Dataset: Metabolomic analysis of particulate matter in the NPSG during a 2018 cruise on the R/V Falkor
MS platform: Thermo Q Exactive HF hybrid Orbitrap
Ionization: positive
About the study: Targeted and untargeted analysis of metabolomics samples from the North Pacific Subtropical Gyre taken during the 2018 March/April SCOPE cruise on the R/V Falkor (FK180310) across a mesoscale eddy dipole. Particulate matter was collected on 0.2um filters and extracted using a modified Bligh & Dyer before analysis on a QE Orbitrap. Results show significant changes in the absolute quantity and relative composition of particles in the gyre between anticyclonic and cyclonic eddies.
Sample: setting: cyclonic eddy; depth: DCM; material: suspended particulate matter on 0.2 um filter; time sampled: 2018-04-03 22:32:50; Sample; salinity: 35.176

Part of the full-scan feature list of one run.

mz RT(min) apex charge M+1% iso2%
218.103 6.02 7.7e4 - - -
300.181 6.02 6.5e4 - - -
262.129 6.02 5.6e4 - - -
98.069 6.07 1.0e5 - - -
141.031 6.07 9.8e4 - - -
154.081 6.07 7.9e4 - - -
107.072 6.07 7.6e4 - - -
138.137 6.07 7.2e4 - - -
299.186 6.07 6.9e4 - - -
257.101 6.07 5.8e4 - - -
200.128 6.07 5.6e4 - - -
235.133 6.07 5.3e4 - - -
139.143 6.08 2.4e5 - - -
93.138 6.08 8.0e4 - - -
140.079 6.08 6.1e4 - - -
251.985 6.08 5.7e4 - - -
142.087 6.08 5.1e4 - - -
324.166 6.08 4.3e4 - - -
295.154 6.10 5.0e4 - - -
87.056 6.12 5.4e4 - - -
345.191 6.12 4.9e4 - - -
212.136 6.13 4.9e4 - - -
388.233 6.15 6.8e4 - - -
107.050 6.15 5.4e4 - - -
363.222 6.15 5.1e4 - - -
369.189 6.15 4.8e4 - - -
173.117 6.16 6.3e4 - - -
113.071 6.16 6.1e4 - - -
110.069 6.16 5.3e4 - - -
96.089 6.18 6.7e4 - - -
278.196 6.18 5.7e4 - - -
147.984 6.18 4.7e4 - - -
323.187 6.18 4.6e4 - - -
265.143 6.20 4.5e4 - - -
114.559 6.23 5.8e4 - - -
157.123 6.24 4.9e4 - - -
205.123 6.24 4.7e4 - - -
297.050 6.26 7.0e4 - - -
222.149 6.26 6.1e4 - - -
253.106 6.26 5.4e4 - - -
140.107 6.26 5.0e4 - - -
126.092 6.26 4.9e4 - - -
268.155 6.27 6.2e4 - - -
288.144 6.27 4.9e4 - - -
142.086 6.27 4.8e4 - - -
343.212 6.27 4.5e4 - - -
200.128 6.29 5.0e4 - - -
176.128 6.30 9.6e4 - - -
208.116 6.30 7.2e4 - - -
313.045 6.30 5.5e4 - - -
221.154 6.30 5.2e4 - - -
385.222 6.30 5.1e4 - - -
93.041 6.30 4.9e4 - - -
171.065 6.32 2.0e5 - - -
191.089 6.32 7.1e4 - - -
240.123 6.32 6.8e4 - - -
110.105 6.32 6.0e4 - - -
137.133 6.32 5.8e4 - - -
369.190 6.32 5.1e4 - - -
227.092 6.33 7.5e4 - - -
310.311 6.33 5.1e4 - - -
193.086 6.35 4.9e4 - - -
392.265 6.40 6.0e4 - - -
182.082 6.40 4.5e4 - - -
448.255 6.41 5.9e4 - - -
221.154 6.41 4.4e4 - - -
161.133 6.43 6.6e4 - - -
281.175 6.43 6.1e4 - - -
394.208 6.43 5.8e4 - - -
153.102 6.43 5.7e4 - - -
180.045 6.43 5.5e4 - - -
119.069 6.43 5.5e4 - - -
225.080 6.43 5.0e4 - - -
169.069 6.43 4.6e4 - - -
102.128 6.44 2.5e5 - - -
111.067 6.44 5.2e4 - - -
345.191 6.44 4.8e4 - - -
200.092 6.44 4.3e4 - - -
85.029 6.46 4.7e4 - - -
112.051 6.49 2.1e5 - - -
232.118 6.49 8.2e4 - - -
244.093 6.49 6.6e4 - - -
97.102 6.49 5.5e4 - - -
265.143 6.49 4.6e4 - - -
241.004 6.49 4.5e4 - - -
94.548 6.50 5.5e4 - - -
114.559 6.50 5.0e4 - - -
253.106 6.52 4.6e4 - - -
119.086 6.53 2.0e5 - - -
281.138 6.53 5.2e4 - - -
105.074 6.53 4.7e4 - - -
336.166 6.55 8.4e4 - - -
388.233 6.58 5.5e4 - - -
325.164 6.58 5.2e4 - - -
167.118 6.58 5.1e4 - - -
158.027 6.58 4.9e4 - - -
355.175 6.58 4.3e4 - - -
209.085 6.61 1.0e5 - - -
143.070 6.61 8.7e4 - - -
198.113 6.61 6.7e4 - - -
